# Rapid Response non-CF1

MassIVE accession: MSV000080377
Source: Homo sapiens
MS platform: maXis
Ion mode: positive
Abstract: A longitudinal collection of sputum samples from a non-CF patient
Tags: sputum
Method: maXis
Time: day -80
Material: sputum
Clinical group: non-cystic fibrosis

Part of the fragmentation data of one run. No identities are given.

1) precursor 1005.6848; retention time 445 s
mass  norm. int.
820.1155  5
656.6086  4
604.2867  5
597.2802  5
573.3622  7
548.3560  6
547.9773  5
546.3541  15
530.6249  5
528.8954  5
526.3793  6
526.3362  5
525.3732  28
524.3696  100
506.3582  8
494.8589  5
486.5584  5
452.4461  6
450.3745  12
449.4134  6
449.3698  16
442.9071  4
401.1038  5
346.3100  5
342.3018  5
324.3163  6
319.2359  6
307.1940  4
274.0906  5
261.9943  6
204.0851  5
184.0712  5
184.0343  6
150.0588  6
105.1090  6
104.1087  6

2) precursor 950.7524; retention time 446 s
mass  norm. int.
950.7449  9
913.5555  5
748.6016  7
577.1274  5
548.3581  9
547.3578  5
546.3558  21
542.4731  6
536.2868  5
536.0521  5
527.3157  6
526.3884  7
526.2910  7
525.3805  34
524.3707  100
524.3163  6
517.2888  6
511.3206  6
506.3568  5
488.2970  5
487.2788  6
469.3071  6
450.3640  10
449.3672  11
443.2676  5
429.3827  6
428.3824  5
427.3908  14
383.3930  6
361.9323  7
342.3023  5
324.3171  6
323.2982  5
224.0316  6
184.0756  6
104.1052  21

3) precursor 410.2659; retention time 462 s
mass  norm. int.
341.2694  6
339.2271  6
334.2260  8
319.1936  10
314.2726  9
313.2127  16
292.3035  8
284.2640  9
280.2531  16
265.2738  9
264.3034  14
241.1115  16
239.2384  9
239.1493  6
221.2316  17
216.9739  11
213.0766  8
205.1972  12
189.1585  13
184.0709  18
180.0223  11
164.9156  15
164.1124  10
155.0094  100
149.1350  10
137.1297  11
126.0206  15
123.1142  14
123.0767  15
118.9199  8
114.0053  10
98.9821  51
95.0792  14
83.0835  15
82.0629  9

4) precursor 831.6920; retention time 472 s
mass  norm. int.
817.2842  10
761.0042  10
700.2098  11
689.6389  10
685.8140  10
651.4344  14
647.6096  11
635.3651  10
627.7866  13
604.5417  10
576.3016  12
537.2723  17
536.4065  10
533.3492  12
528.2062  14
514.3232  10
487.1645  10
463.3018  13
460.1964  11
449.2474  11
439.2381  12
437.2097  14
431.8082  10
428.2219  15
418.7316  12
372.9673  13
367.1926  10
364.2884  12
343.2297  11
283.1358  12
215.1594  14
215.1339  15
186.0763  20
185.0743  13
184.0732  100
128.1698  12

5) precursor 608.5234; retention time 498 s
mass  norm. int.
606.3963  12
606.3180  12
531.3822  12
489.2646  11
421.3813  14
421.2184  12
355.2699  11
355.2437  13
354.2729  21
353.2663  100
353.0291  13
347.3265  17
331.1989  16
309.2784  11
296.0887  11
279.2262  11
279.1664  12
278.2239  16
277.2147  20
259.2704  13
249.1633  11
234.1042  13
223.0749  14
215.1422  14
212.2363  11
204.0998  12
190.0950  12
184.0750  21
181.0510  11
176.1338  12
153.1210  16
149.1353  13
137.1044  11
136.0751  12
123.1144  12
111.1099  12

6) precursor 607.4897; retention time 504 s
mass  norm. int.
605.4117  9
547.3177  13
544.3825  9
435.3515  9
425.4019  10
422.3762  10
421.4289  10
387.2640  10
369.3712  13
354.2668  43
353.2645  100
351.2718  10
350.0657  12
342.2289  12
313.2165  11
303.1421  10
285.0994  9
282.2769  10
279.2226  10
278.2436  10
277.2128  53
253.2748  10
249.2541  9
235.1332  10
233.1742  12
233.1348  10
206.0582  10
195.1380  9
156.9524  10
149.9957  9
138.0930  12
137.1368  9
128.1316  11
101.0673  10
97.0628  12
71.0879  10

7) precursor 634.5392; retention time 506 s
mass  norm. int.
355.2708  4
354.2694  20
353.2665  100
305.2648  11
304.2615  31

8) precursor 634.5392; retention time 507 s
mass  norm. int.
355.2747  4
354.2682  29
353.2661  100
305.2639  6
304.2605  32

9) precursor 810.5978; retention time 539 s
mass  norm. int.
810.6001  32
808.5823  30
756.5588  5
752.5292  6
751.5247  13
750.5013  5
749.5107  9
748.4936  6
629.4569  5
628.5416  5
627.5341  28
626.5204  6
625.5173  10
620.5167  5
607.5586  5
606.5703  6
605.5463  6
603.5307  13
600.5461  6
505.4094  5
481.3601  5
469.3144  7
308.1432  5
289.2363  6
274.0979  5
254.0570  6
207.9993  10
185.0736  12
184.0730  100
179.1754  5
168.0605  5
164.9880  8
163.1591  6
146.9806  37
111.1161  5
86.0948  8

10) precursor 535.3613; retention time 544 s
mass  norm. int.
535.3637  100
533.3701  8
496.3027  7
430.0263  8
423.1949  9
379.3718  8
377.9483  8
332.2310  9
307.2368  7
284.2580  9
281.1330  14
280.0641  8
260.1419  8
258.9345  10
255.0785  7
254.2410  8
252.1155  12
239.0392  10
225.2148  7
225.1075  7
222.1022  10
221.2203  10
221.0742  9
201.0528  8
197.0812  8
195.0133  10
190.0101  7
189.0960  9
182.9202  7
171.1179  8
170.0301  7
165.0896  10
149.0938  10
121.1035  11
119.0850  8
112.1180  8

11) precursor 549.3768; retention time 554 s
mass  norm. int.
549.3740  100
531.4822  12
474.4369  11
464.2563  12
418.7477  12
411.2601  11
395.4138  11
394.4025  37
391.2798  11
383.0970  10
377.3979  23
376.3934  58
363.2798  11
363.2532  11
342.2948  13
314.2318  15
313.1178  11
308.3836  11
285.2603  12
284.2518  19
243.0446  13
241.2226  11
239.0786  11
237.0941  11
224.2399  10
211.0965  13
209.0910  10
155.0331  15
155.0087  12
142.0287  13
129.1597  10
125.0139  14
119.0848  15
98.9817  15
98.0917  13
96.9003  11

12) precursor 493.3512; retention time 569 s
mass  norm. int.
493.3479  100
454.2503  13
447.3202  11
436.3476  11
434.3693  10
423.2839  10
404.3640  9
371.2612  10
365.4393  9
363.1666  10
340.3540  11
323.9458  11
314.2765  13
313.2805  10
310.8325  9
308.1153  10
295.1658  10
294.8653  13
283.2532  9
270.3164  11
265.1382  11
254.2471  13
250.1778  13
244.2644  10
239.2417  13
238.1086  11
237.1097  10
195.0992  12
190.0949  9
182.0849  11
169.0316  13
155.0085  10
150.0884  9
137.1369  11
109.0990  9
98.9838  12

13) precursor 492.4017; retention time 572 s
mass  norm. int.
492.4010  100
490.8966  3
489.3167  4
474.3964  10
436.3681  6
436.3307  4
423.2744  4
419.2402  3
410.2087  4
376.0949  5
363.1776  3
348.3716  6
339.7913  5
314.0366  4
313.2744  3
301.2517  4
283.2596  3
276.8423  4
267.1551  12
257.2479  3
254.2532  4
245.2562  3
238.1114  5
200.8608  3
184.0733  4
179.1779  5
163.0675  4
155.0628  4
151.1079  5
131.0849  6
130.0945  4
120.0194  5
111.1244  4
104.1096  5
91.0524  4
81.0629  5

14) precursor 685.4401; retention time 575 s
mass  norm. int.
685.4361  100
621.4166  15
571.4054  16
547.4655  21
519.3658  16
497.3294  21
496.2556  21
483.3671  19
438.3338  20
427.3003  19
409.2665  16
407.2703  17
405.2269  16
389.2491  16
354.2617  18
339.2790  22
292.1367  18
263.2461  18
262.1391  16
233.0342  16
229.1373  19
227.1783  21
227.0914  18
199.0895  17
187.1160  20
187.0943  15
184.0701  21
171.0939  17
165.0075  18
151.1175  22
149.1276  17
146.1013  22
144.0732  20
127.1432  18
121.0967  16
89.0571  20

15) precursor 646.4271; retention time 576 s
mass  norm. int.
646.4258  100
644.4124  50
643.5239  12
586.4007  32
584.3940  17
534.3112  12
528.3165  16
473.2590  10
472.2592  11
411.3359  10
372.2758  12
346.1793  10
342.1398  12
320.1454  19
316.2274  10
315.1678  10
283.1085  18
281.1539  21
280.1579  14
278.1467  12
277.1034  16
275.2006  20
274.1467  12
263.1452  12
259.1511  10
241.1028  16
235.1479  14
234.1479  19
223.1276  12
211.2203  11
200.2017  18
184.0990  12
183.0674  14
162.1040  10
140.0736  11
131.0869  24

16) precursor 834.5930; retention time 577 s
mass  norm. int.
834.5854  13
832.6011  11
831.6960  12
817.5739  11
816.5927  17
763.6151  11
689.6336  11
577.5713  10
556.3615  10
555.3726  11
493.5594  11
493.4753  36
492.4734  59
492.4030  12
477.0071  12
475.4649  23
474.4768  14
463.4610  11
462.4754  20
412.1508  10
354.1642  12
322.0185  17
283.9955  10
282.2909  12
264.2652  40
254.2495  11
251.9977  12
237.2387  27
236.2328  27
224.2365  10
217.1990  10
184.0734  100
172.0677  10
147.0085  11
145.1010  13
96.0878  11

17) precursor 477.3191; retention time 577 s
mass  norm. int.
477.3190  100
475.3768  7
461.4336  8
412.2805  7
375.2856  10
371.2185  7
367.1888  9
365.1937  47
337.1360  8
336.1549  14
312.3023  8
311.2968  9
305.1664  8
281.2456  11
280.1465  8
254.2594  9
253.0720  11
252.0518  12
235.1299  7
235.0629  7
218.2318  9
212.9982  12
201.7689  9
175.1402  9
175.0692  8
165.0637  14
157.0967  9
155.0578  12
154.0567  9
153.0531  46
149.0913  8
135.0401  11
130.0740  10
125.0562  12
119.0826  11
105.0854  12

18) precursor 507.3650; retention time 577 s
mass  norm. int.
507.3654  100
505.4309  6
505.3458  18
489.3296  6
486.2827  6
462.1427  5
458.2834  5
443.7948  5
426.2084  6
418.1006  5
385.2867  6
379.3012  6
367.3156  6
367.2765  7
316.2880  9
314.3219  8
314.2796  12
313.2687  7
283.1624  6
262.0717  5
255.2497  7
254.2467  18
251.1219  7
243.2088  6
240.2387  12
235.1848  6
232.1401  8
225.1457  5
195.0962  7
165.1148  7
156.9647  7
155.0677  6
149.0937  6
133.0862  9
132.0768  9
118.0868  6

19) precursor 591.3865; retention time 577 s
mass  norm. int.
591.3826  100
589.3977  13
588.5656  6
572.0001  4
563.8520  4
535.3360  4
533.3856  5
522.6605  4
518.3249  4
517.2698  6
481.2575  5
480.2623  8
479.2604  27
462.2564  7
445.2491  4
405.1889  4
385.6731  4
367.1317  5
359.2181  4
351.1932  5
311.3088  4
310.3098  6
290.2137  4
283.1925  4
281.1256  5
253.1892  4
252.1275  4
251.1311  4
247.1525  4
209.0853  4
199.0981  5
151.0981  5
149.0937  4
134.0903  4
106.8555  5
104.1075  6

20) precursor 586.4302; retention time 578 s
mass  norm. int.
584.3820  25
339.2907  10
299.1377  63
297.1118  10
295.1380  13
283.1825  11
272.9731  10
254.0690  13
253.0697  100
251.1234  10
249.1086  14
241.1516  11
239.1216  10
236.0850  12
236.0605  11
235.1269  10
235.0614  30
225.0761  19
209.0817  11
208.0661  10
207.1038  11
207.0646  48
193.1242  11
192.0731  15
182.0562  12
181.0817  14
181.0466  75
179.1805  13
179.0698  29
175.1771  12
163.0761  45
153.0504  17
145.0660  14
137.0583  10
119.0847  14
117.0930  12

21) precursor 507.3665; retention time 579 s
mass  norm. int.
507.3659  100
477.4777  4
461.5540  4
459.3316  4
447.3707  4
433.7606  5
432.2673  4
399.3709  4
347.1857  4
335.2675  4
333.3840  4
315.2994  5
314.2874  6
313.2713  12
310.3035  4
309.2189  4
298.1171  4
275.1422  5
255.2537  5
254.2512  9
251.1221  6
248.2417  4
241.2477  6
231.1421  4
221.2290  4
219.2024  4
217.0855  4
209.9863  4
195.0984  24
189.0932  4
187.1274  4
155.1076  4
151.0096  4
109.1018  5
95.0813  4
91.0542  6

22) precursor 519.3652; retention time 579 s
mass  norm. int.
519.3657  100
517.3588  7
503.4048  6
467.4061  6
405.2331  7
398.3387  5
381.3177  7
359.3242  5
351.1789  6
330.0748  7
326.2724  6
322.2057  6
314.2977  10
313.2782  6
311.3036  6
299.2233  6
288.2972  7
263.1226  12
236.1190  7
221.1196  8
213.8146  7
213.0044  6
208.1037  5
207.0972  22
205.0798  6
200.9456  8
176.0414  8
175.1063  8
171.0164  6
135.1145  8
119.0828  9
115.9559  7
112.9974  6
103.0516  8
97.1001  6
85.0613  10

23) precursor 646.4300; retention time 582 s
mass  norm. int.
646.4275  100
644.6688  11
644.4062  19
643.4540  15
589.4009  10
587.4081  23
586.4058  41
534.3046  23
489.2993  11
477.3170  10
474.2791  14
473.2645  15
383.2997  11
364.1558  11
298.1674  23
281.1559  17
280.1518  37
276.1519  10
265.0216  11
262.1497  24
260.1800  11
251.1565  11
250.1463  11
241.1064  11
234.1451  13
223.0952  17
207.0610  11
206.0839  17
205.0883  18
184.0751  12
169.0824  12
162.2031  14
138.0649  10
137.0786  10
133.0611  10
97.1020  11

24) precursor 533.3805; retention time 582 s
mass  norm. int.
533.3765  100
531.4367  8
531.3536  14
487.3577  10
464.3123  8
459.2631  9
397.3472  8
377.1753  8
363.1739  8
339.2865  15
332.1544  8
313.2688  20
305.1875  10
293.2051  8
276.2378  8
275.2376  8
272.1069  9
265.2546  8
257.2384  8
255.1607  11
252.1151  9
239.1587  8
223.1311  8
219.1845  10
205.1575  8
196.1030  8
185.1366  8
181.0856  8
168.0372  9
152.9930  8
137.1275  8
124.9918  8
109.1176  12
109.0989  10
109.0657  8
95.0851  8

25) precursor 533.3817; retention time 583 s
mass  norm. int.
533.3789  100
496.3959  7
478.3033  8
435.1943  7
391.2923  7
364.7936  6
356.3235  6
347.1709  7
339.2921  11
304.1815  10
284.1941  7
282.2775  7
280.2569  6
279.0269  7
264.2457  6
255.0371  10
251.1756  8
251.1238  18
231.1330  7
227.1759  7
221.1226  14
219.2083  9
211.1286  8
203.1354  7
195.0988  20
192.1176  8
181.1071  6
171.1698  8
161.0937  8
155.1101  6
153.1554  7
149.1280  9
135.0845  7
119.0849  6
110.1042  7
109.0720  8

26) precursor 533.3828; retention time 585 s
mass  norm. int.
533.3809  100
531.4852  6
520.7910  3
438.3706  4
430.2118  3
406.1931  3
401.2729  5
359.2189  3
313.2844  3
291.1769  4
251.2513  4
251.1694  3
251.1249  8
249.2450  3
249.1666  4
246.7626  4
234.1834  3
229.1370  3
210.0901  4
209.1633  3
204.1369  3
203.1721  4
198.0817  3
196.1030  3
195.0979  11
187.0079  3
183.1326  3
151.1497  4
151.1131  4
140.0671  4
133.1026  3
121.1001  4
120.9645  4
103.9090  4
101.0935  3
90.9367  3

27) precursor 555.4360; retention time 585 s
mass  norm. int.
536.4948  6
392.2910  10
391.2852  28
337.3302  7
276.1324  6
254.2471  7
254.1776  7
254.1378  27
253.1202  7
252.1222  17
239.1744  8
237.1340  37
236.1282  100
234.1109  11
233.0774  6
210.1189  7
209.1490  6
209.1214  10
208.1321  24
197.0798  10
195.0994  7
192.1121  6
190.1227  38
189.1561  6
182.1279  12
179.0680  9
166.1026  6
163.1106  12
159.1192  8
152.0701  7
135.1169  12
121.0995  15
107.0819  7
101.0686  10
95.0872  7
87.0438  7

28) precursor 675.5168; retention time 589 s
mass  norm. int.
675.5148  100
673.5478  22
673.4980  24
671.4874  12
618.3990  11
608.4538  11
596.7425  13
585.5154  12
558.4094  11
494.4843  11
483.3683  12
467.4447  13
465.4526  11
378.2700  13
377.2685  23
361.1729  13
339.2824  13
321.2394  21
313.2727  12
311.2611  19
287.0227  12
279.0851  14
272.1300  11
252.1437  10
235.2004  15
219.2053  12
204.1189  12
197.9277  13
184.0738  14
153.1210  11
133.0941  13
125.0586  12
117.0910  11
113.0946  11
95.0832  13
92.0013  12

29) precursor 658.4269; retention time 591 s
mass  norm. int.
658.4268  100
652.0119  8
599.4148  22
598.4047  52
547.3010  9
546.2978  36
538.3826  10
488.2799  9
486.3524  10
486.2798  19
484.3816  9
465.3220  8
391.2715  9
374.1424  9
313.2735  13
311.1669  14
310.1681  21
293.1569  17
292.1547  59
275.1505  11
274.1421  14
267.1255  9
256.1290  10
249.0686  10
246.1461  31
243.1342  10
229.1380  9
229.1180  8
228.1364  13
221.1456  10
219.1423  9
180.1053  9
144.1043  8
125.0916  9
124.0732  8
113.1282  8

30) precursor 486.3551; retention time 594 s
mass  norm. int.
486.3548  100
464.3207  4
425.1300  4
411.7643  5
401.2609  5
376.2480  5
375.2306  13
374.3275  4
374.2910  6
374.2313  41
346.2378  5
321.1216  6
262.1059  10
254.2818  5
239.8231  6
224.1209  4
223.1132  4
219.2345  4
207.2069  5
204.1337  5
197.1285  4
195.0963  5
194.1312  5
188.0175  5
177.0793  5
163.0742  6
156.9598  7
153.1159  7
148.1100  6
147.0571  5
137.1554  4
135.1144  5
125.0585  5
117.9249  6
95.0890  6
91.0541  5

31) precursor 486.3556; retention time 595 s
mass  norm. int.
486.3558  100
484.5034  5
417.3663  7
406.3812  6
375.2368  13
374.2284  71
373.2018  5
371.8666  5
369.3562  7
343.0091  7
336.3668  6
327.0408  5
265.0605  7
263.1066  5
262.1028  18
245.2626  5
244.0904  5
240.1312  7
223.1193  5
208.7839  6
199.1321  6
198.0451  5
195.1209  5
182.1036  6
181.0857  5
176.1026  6
167.0723  5
158.1152  6
146.0777  7
146.0560  6
139.0712  5
131.0691  6
108.0943  5
100.0726  6
97.0766  7
95.0852  6

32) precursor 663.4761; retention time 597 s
mass  norm. int.
663.4761  100
661.4662  37
660.4682  14
660.2881  9
617.4456  10
557.4095  9
537.3790  9
524.4948  9
495.2539  9
463.2939  9
451.2938  10
437.3160  9
351.2467  9
351.2114  25
349.1989  16
336.2175  9
335.2159  11
327.9943  11
291.2412  10
274.2592  9
245.1009  10
232.0678  12
223.1461  10
221.1433  10
211.0939  14
200.1011  9
184.0721  13
182.8314  11
167.0672  11
163.0728  13
149.0989  9
136.0358  9
133.0842  10
127.1032  11
121.1022  11
97.0571  10

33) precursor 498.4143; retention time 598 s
mass  norm. int.
495.5724  9
456.1758  5
443.3141  7
440.9691  6
428.3992  6
366.1997  7
320.8049  7
284.2578  8
283.1696  6
275.0762  6
273.2902  8
272.2982  8
272.2592  26
271.3043  5
269.2780  8
268.2613  7
267.2665  7
264.2973  6
255.2700  10
255.2486  28
254.2475  100
245.2659  6
244.2682  18
243.8513  7
236.8618  8
229.1968  7
221.1136  9
191.2093  8
184.0753  9
137.1276  6
132.0953  7
125.1053  5
91.0580  13
86.0967  10
83.0837  6
81.0773  11

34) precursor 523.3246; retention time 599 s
mass  norm. int.
523.3248  100
521.3983  9
520.4760  4
520.3979  11
485.9937  3
472.4690  3
452.3121  9
451.3040  17
433.2759  3
402.1562  3
383.2723  3
352.7113  3
350.9402  3
269.2745  3
268.2708  6
267.2592  5
257.2575  3
257.0630  3
255.2482  12
254.2473  32
246.0195  3
236.9870  3
232.8434  3
197.0771  3
184.1156  3
169.0850  3
153.0839  3
147.0619  3
137.1322  3
127.1165  3
123.1186  3
121.0999  3
113.1304  3
107.0797  3
93.0664  4
87.0418  3

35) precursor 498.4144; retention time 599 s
mass  norm. int.
496.5725  7
496.3333  6
495.3507  8
487.9853  8
480.4355  12
478.4898  8
437.2032  12
356.3682  7
298.2781  7
283.2998  9
283.1292  7
280.1101  7
279.2292  9
278.1938  7
273.3018  6
273.2755  10
272.2903  17
272.2568  16
267.2656  20
256.2414  11
255.2516  12
254.2448  100
244.2676  27
242.1932  8
240.2204  9
227.1937  13
215.8160  10
215.1303  13
184.8878  11
184.0721  7
170.0298  9
151.1617  16
124.9984  11
107.0838  15
104.1116  14
79.0513  17

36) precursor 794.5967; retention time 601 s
mass  norm. int.
794.6008  16
792.6028  8
792.4860  8
652.5550  6
626.5061  7
622.0361  7
607.5573  9
606.6064  7
606.5483  12
605.7437  7
605.5518  22
604.5349  9
603.5355  23
596.3380  8
524.3214  7
451.2966  7
387.1771  7
371.7660  7
367.2989  9
352.2777  8
341.3065  7
340.2916  9
339.2863  19
319.2145  8
249.8943  7
195.0006  13
186.0760  7
185.0703  8
184.0715  100
163.1485  7
161.1286  8
146.9796  8
144.1186  7
133.0906  8
104.1033  8
78.9116  7

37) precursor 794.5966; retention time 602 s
mass  norm. int.
794.6038  18
792.6935  11
790.6408  14
739.5399  12
737.4920  10
673.6082  14
657.7706  12
653.5461  10
613.5010  12
607.5629  17
606.5492  41
605.5514  76
604.8881  11
604.5322  17
603.5344  35
526.3223  10
523.2010  11
457.2330  10
423.2216  10
422.2734  11
418.1836  11
364.2880  10
341.3083  14
339.2868  41
244.3011  11
222.8725  11
221.1457  13
198.9802  22
195.0017  33
185.0742  29
184.0716  100
171.1122  11
146.9817  16
115.9535  11
111.1159  15
105.1139  12

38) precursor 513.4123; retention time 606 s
mass  norm. int.
513.4129  100
511.3913  8
497.4761  5
482.4806  3
469.3712  4
468.2221  3
450.2461  4
435.1892  3
419.3904  4
369.3478  4
362.7871  3
352.8267  3
351.3160  3
286.2650  4
284.8038  3
283.2727  4
269.2580  3
268.2651  9
259.2218  5
255.2366  4
242.2888  3
209.9109  4
205.1971  5
199.0952  3
177.1214  5
173.0942  5
171.0550  4
144.9480  5
144.9264  4
142.9379  15
139.9350  4
139.0733  6
132.9967  5
123.1141  4
112.0798  4
110.1082  5

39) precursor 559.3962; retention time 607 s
mass  norm. int.
559.3978  100
557.5115  14
557.4378  64
557.3754  10
556.5732  7
474.4019  7
444.5320  10
384.3507  9
383.3031  10
381.2897  9
349.2958  10
325.2416  7
323.8987  12
319.1437  7
313.2689  9
303.2732  9
303.1555  12
301.2894  10
283.2928  8
272.2968  10
261.1810  8
258.2242  7
257.2476  7
247.1359  7
227.1725  10
210.0751  9
205.1942  16
199.1401  10
193.1905  11
186.1168  8
178.1176  11
156.1513  9
152.0035  10
141.0944  13
95.0889  8
87.0417  13

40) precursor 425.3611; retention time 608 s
mass  norm. int.
425.3602  100
423.8279  4
405.4560  8
404.3839  5
390.2390  6
389.3089  7
344.1734  9
275.1421  7
267.0644  11
264.2650  7
256.1047  5
253.2212  8
249.1350  8
185.0393  6
184.8889  11
170.9955  11
156.0175  9
149.0211  11
139.0759  9
135.1214  7
125.0763  8
109.1004  13
100.9855  9
95.0794  7
